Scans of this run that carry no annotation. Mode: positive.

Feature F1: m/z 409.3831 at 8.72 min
(57.071,195);
(69.071,326);
(81.070,506);
(83.086,273);
(93.070,195);
(95.086,999);
(97.102,204);
(107.086,359);
(109.102,915);
(121.101,653);
(123.117,541);
(125.060,188);
(133.101,220);
(135.117,480);
(137.132,260);
(147.117,228);
(149.133,521);
(161.132,262);
(163.148,330);
(175.148,177);
(191.180,457);
(217.195,184)

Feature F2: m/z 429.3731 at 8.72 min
(57.071,347);
(69.071,230);
(71.086,244);
(81.070,398);
(83.086,173);
(85.102,213);
(95.086,349);
(97.102,159);
(107.086,144);
(109.101,208);
(123.117,131);
(149.096,174);
(159.117,153);
(163.112,240);
(165.091,999);
(175.112,273);
(177.091,127);
(191.107,163);
(205.122,118);
(311.294,202);
(411.362,229);
(429.373,269)

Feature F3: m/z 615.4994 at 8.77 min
(55.055,231);
(57.071,260);
(67.055,431);
(69.071,471);
(81.070,944);
(83.086,386);
(89.060,999);
(93.070,450);
(95.086,911);
(105.070,296);
(107.086,494);
(109.101,601);
(119.086,397);
(121.101,544);
(123.117,258);
(133.086,382);
(135.117,393);
(147.117,256);
(149.133,303);
(159.117,243);
(161.133,235);
(173.133,232)

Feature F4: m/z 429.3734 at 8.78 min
(57.071,193);
(69.071,81);
(71.086,148);
(81.070,109);
(83.086,58);
(85.102,82);
(93.070,38);
(95.086,109);
(109.101,78);
(149.096,114);
(159.117,41);
(163.112,163);
(164.083,68);
(165.091,999);
(166.095,60);
(173.133,36);
(175.112,82);
(177.091,115);
(191.107,152);
(205.122,137);
(219.138,51);
(311.295,61)

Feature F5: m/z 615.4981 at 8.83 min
(64.017,526);
(67.055,390);
(69.070,374);
(71.086,209);
(79.055,187);
(81.070,804);
(83.086,198);
(89.060,999);
(93.070,391);
(95.086,555);
(97.102,194);
(107.086,478);
(109.101,410);
(119.086,377);
(121.101,410);
(123.117,209);
(133.086,288);
(133.101,315);
(135.117,259);
(145.101,212);
(147.117,188);
(149.133,249)

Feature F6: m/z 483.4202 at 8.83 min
(67.055,283);
(69.070,504);
(81.070,826);
(83.086,332);
(93.070,327);
(95.086,999);
(97.101,207);
(105.070,241);
(107.086,565);
(109.101,824);
(119.086,353);
(121.101,417);
(123.117,387);
(133.101,358);
(135.117,322);
(145.101,219);
(147.116,261);
(149.132,242);
(159.117,327);
(163.148,209);
(173.132,229);
(175.148,201)

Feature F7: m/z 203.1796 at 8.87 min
(55.055,64);
(67.055,94);
(69.070,132);
(81.070,346);
(93.070,106);
(95.086,648);
(105.070,334);
(107.086,244);
(109.101,723);
(119.086,299);
(120.056,94);
(121.101,223);
(123.117,101);
(133.101,320);
(135.117,79);
(147.117,848);
(148.120,69);
(161.082,610);
(161.133,242);
(162.087,103);
(175.149,84);
(203.179,999)

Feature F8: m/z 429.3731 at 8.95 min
(57.071,230);
(69.070,140);
(71.086,193);
(81.070,100);
(83.086,77);
(85.102,113);
(95.086,134);
(97.101,77);
(107.086,49);
(109.101,81);
(121.101,50);
(149.096,133);
(163.112,171);
(164.083,64);
(165.091,999);
(166.094,61);
(167.070,51);
(175.112,81);
(177.091,138);
(191.107,130);
(205.122,134);
(219.138,49)

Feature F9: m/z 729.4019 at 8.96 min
(69.071,33);
(81.070,37);
(459.218,132);
(460.225,96);
(461.233,67);
(492.252,36);
(505.219,36);
(519.239,63);
(532.248,30);
(533.255,999);
(534.259,174);
(592.268,184);
(593.276,775);
(594.280,134)

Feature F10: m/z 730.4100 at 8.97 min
(69.071,46);
(81.070,51);
(459.218,138);
(460.224,145);
(461.231,89);
(492.254,34);
(505.220,39);
(519.238,46);
(520.243,42);
(533.255,999);
(534.258,533);
(535.261,51);
(592.269,183);
(593.276,800);
(594.280,423);
(595.283,40)

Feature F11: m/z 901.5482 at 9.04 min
(69.071,75);
(499.214,208);
(501.232,176);
(513.191,44);
(517.225,167);
(518.231,61);
(527.209,169);
(529.225,204);
(530.232,44);
(535.238,102);
(545.220,999);
(546.223,202);
(555.204,99);
(563.229,100);
(564.237,60);
(573.214,629);
(574.218,123);
(577.248,48);
(591.225,99);
(605.241,177);
(606.245,43);
(623.251,113)

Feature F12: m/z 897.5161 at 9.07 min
(81.070,46);
(93.070,57);
(447.216,75);
(459.218,100);
(460.225,423);
(461.229,172);
(462.238,55);
(492.251,282);
(493.255,74);
(505.220,120);
(519.239,267);
(520.247,170);
(531.243,108);
(532.243,47);
(533.255,969);
(534.258,192);
(548.279,45);
(561.247,44);
(591.259,75);
(592.268,526);
(593.276,999);
(594.279,207)

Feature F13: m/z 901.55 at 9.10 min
(69.071,62);
(83.086,49);
(499.214,199);
(501.231,142);
(513.194,43);
(517.223,177);
(518.232,48);
(527.209,145);
(529.224,225);
(533.258,69);
(535.239,72);
(545.219,999);
(546.222,207);
(555.203,91);
(563.228,100);
(564.234,55);
(573.214,608);
(574.218,139);
(591.224,106);
(593.276,49);
(605.240,158);
(623.251,121)

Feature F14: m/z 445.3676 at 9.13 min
(55.055,368);
(57.071,588);
(69.070,999);
(71.086,515);
(81.070,598);
(83.086,697);
(85.102,223);
(93.070,240);
(95.086,463);
(97.101,520);
(107.086,268);
(109.101,269);
(111.117,290);
(121.101,274);
(123.117,192);
(135.117,243);
(137.060,255);
(139.075,859);
(151.076,275);
(165.055,251);
(165.091,555);
(203.107,288)

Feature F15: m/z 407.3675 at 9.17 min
(69.070,487);
(81.070,559);
(93.070,234);
(95.086,999);
(107.086,616);
(109.101,945);
(119.086,353);
(121.101,561);
(123.117,319);
(133.101,471);
(135.117,437);
(147.117,476);
(149.132,273);
(161.132,326);
(163.148,390);
(175.148,271);
(187.148,246);
(189.164,617);
(201.163,340);
(203.179,407);
(215.179,263);
(407.368,298)

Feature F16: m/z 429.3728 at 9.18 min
(57.071,204);
(63.947,40);
(69.070,54);
(71.086,146);
(81.070,63);
(83.086,33);
(85.102,85);
(95.086,71);
(97.102,30);
(109.101,45);
(149.096,115);
(163.112,156);
(165.091,999);
(166.094,71);
(175.112,67);
(177.091,138);
(177.127,35);
(187.112,34);
(191.106,150);
(201.128,36);
(205.122,131);
(219.138,61)

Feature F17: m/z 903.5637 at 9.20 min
(451.211,74);
(465.228,115);
(466.235,86);
(493.263,155);
(494.267,80);
(503.245,662);
(504.249,172);
(521.255,423);
(522.260,112);
(533.256,281);
(537.251,810);
(538.258,999);
(539.261,168);
(547.234,219);
(548.237,75);
(565.245,652);
(566.249,179);
(581.276,165);
(592.269,96);
(593.277,274);
(607.256,148);
(625.266,102)

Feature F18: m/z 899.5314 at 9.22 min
(81.070,96);
(93.071,43);
(95.086,40);
(107.086,39);
(459.217,99);
(460.225,384);
(461.233,148);
(492.253,257);
(493.256,62);
(505.227,73);
(517.219,36);
(519.239,193);
(520.246,148);
(531.237,102);
(532.243,75);
(533.255,946);
(534.258,301);
(535.263,43);
(591.255,74);
(592.268,434);
(593.276,999);
(594.279,263)

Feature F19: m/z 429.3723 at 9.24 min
(57.071,186);
(69.071,45);
(71.086,147);
(81.070,64);
(83.086,42);
(85.102,84);
(95.086,88);
(109.101,54);
(137.096,35);
(149.096,109);
(163.112,166);
(164.083,73);
(165.091,999);
(166.094,53);
(175.112,70);
(177.091,127);
(187.112,35);
(191.107,126);
(201.127,33);
(205.122,128);
(219.138,51);
(311.295,38)

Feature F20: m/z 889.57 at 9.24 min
(485.232,189);
(486.239,230);
(503.244,218);
(504.248,341);
(505.254,108);
(515.243,210);
(516.248,320);
(517.252,106);
(522.262,117);
(531.239,513);
(532.242,999);
(533.246,336);
(549.247,179);
(550.253,273);
(551.258,111);
(559.234,288);
(560.237,522);
(561.241,174);
(591.259,150);
(592.263,309);
(593.269,108);
(610.273,141)

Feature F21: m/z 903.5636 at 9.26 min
(451.214,65);
(465.229,131);
(466.235,101);
(477.269,59);
(493.262,151);
(494.267,77);
(503.245,677);
(504.249,152);
(521.255,410);
(522.258,78);
(523.234,67);
(537.250,754);
(538.257,999);
(539.262,168);
(547.235,214);
(548.240,73);
(565.245,622);
(566.249,161);
(579.262,66);
(581.275,91);
(607.255,122);
(625.267,83)

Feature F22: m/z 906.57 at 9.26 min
(466.233,146);
(467.237,116);
(494.269,128);
(495.270,115);
(503.244,216);
(504.248,462);
(505.251,376);
(521.253,130);
(522.258,248);
(523.263,241);
(537.250,194);
(538.255,687);
(539.259,999);
(540.263,593);
(541.266,109);
(548.237,165);
(549.241,166);
(565.245,140);
(566.248,367);
(567.250,438);
(568.254,110);
(608.257,114)

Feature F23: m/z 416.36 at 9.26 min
(57.071,105);
(69.071,42);
(71.086,78);
(85.102,46);
(95.086,33);
(135.081,46);
(149.096,61);
(150.068,217);
(151.075,999);
(152.078,125);
(153.055,34);
(163.075,53);
(177.091,181);
(178.094,36);
(191.107,246);
(192.110,33);
(205.122,58);
(416.365,60)

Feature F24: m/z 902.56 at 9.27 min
(451.213,75);
(465.230,154);
(466.238,101);
(477.270,86);
(491.204,55);
(492.218,55);
(493.262,193);
(494.269,72);
(503.246,982);
(504.250,56);
(521.256,490);
(523.235,71);
(537.251,849);
(538.259,999);
(547.235,261);
(565.246,860);
(566.252,44);
(579.262,69);
(581.278,116);
(606.249,73);
(607.257,141);
(625.267,95)

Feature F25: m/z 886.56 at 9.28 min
(459.216,62);
(475.211,105);
(477.226,43);
(485.234,223);
(486.203,52);
(502.236,41);
(503.244,371);
(513.229,49);
(515.244,316);
(521.259,118);
(531.239,999);
(536.242,32);
(541.223,84);
(547.233,114);
(548.241,97);
(549.250,243);
(550.257,40);
(559.234,528);
(591.260,324);
(607.255,34);
(608.263,35);
(609.270,130)

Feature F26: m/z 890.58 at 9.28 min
(485.234,162);
(486.238,279);
(487.246,206);
(503.243,161);
(504.248,362);
(505.252,288);
(515.242,183);
(516.247,379);
(517.251,321);
(531.240,370);
(532.242,981);
(533.246,999);
(534.250,211);
(549.247,162);
(550.252,313);
(551.257,270);
(559.234,169);
(560.237,514);
(561.241,550);
(592.263,310);
(593.267,313);
(611.277,151)

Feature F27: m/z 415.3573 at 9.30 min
(57.071,102);
(71.086,70);
(83.086,31);
(85.102,42);
(135.080,41);
(149.096,67);
(150.068,237);
(151.075,999);
(152.081,44);
(163.075,49);
(177.091,201);
(191.107,263);
(205.122,70)

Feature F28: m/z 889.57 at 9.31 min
(476.212,113);
(485.233,187);
(486.240,251);
(503.244,230);
(504.248,351);
(515.244,225);
(516.248,387);
(517.252,101);
(522.263,122);
(531.240,549);
(532.243,999);
(533.246,354);
(549.248,212);
(550.253,289);
(551.258,107);
(559.234,287);
(560.237,574);
(561.241,171);
(591.259,181);
(592.264,312);
(593.267,121);
(610.274,144)

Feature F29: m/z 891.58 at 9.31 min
(486.237,256);
(487.243,290);
(504.248,305);
(505.251,365);
(506.256,203);
(516.248,270);
(517.251,406);
(518.253,226);
(523.265,153);
(531.239,169);
(532.242,688);
(533.245,999);
(534.249,759);
(550.251,221);
(551.257,315);
(552.259,226);
(560.237,351);
(561.241,530);
(562.243,446);
(592.262,193);
(593.266,327);
(594.270,279)

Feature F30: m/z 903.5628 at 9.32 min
(465.229,130);
(466.235,103);
(477.269,69);
(492.206,72);
(493.263,158);
(494.268,102);
(503.244,736);
(504.248,177);
(521.255,394);
(522.259,79);
(523.235,60);
(537.250,680);
(538.257,999);
(539.261,168);
(547.235,225);
(548.240,77);
(565.245,735);
(566.248,192);
(581.276,100);
(606.247,57);
(607.255,132);
(625.266,101)

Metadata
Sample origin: Euphorbiaceae
Acquired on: Q-Exactive Plus
Preparation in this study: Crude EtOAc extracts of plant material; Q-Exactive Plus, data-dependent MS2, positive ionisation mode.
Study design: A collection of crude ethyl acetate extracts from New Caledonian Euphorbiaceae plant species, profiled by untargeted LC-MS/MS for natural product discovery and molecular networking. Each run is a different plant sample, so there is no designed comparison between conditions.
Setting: New Caledonia
Method: Q-Exactive Plus, ddMS2, positive mode
Extract: ethyl acetate
Material: plant crude extract
Project: New Caledonian Euphorbiaceae part1
Accession: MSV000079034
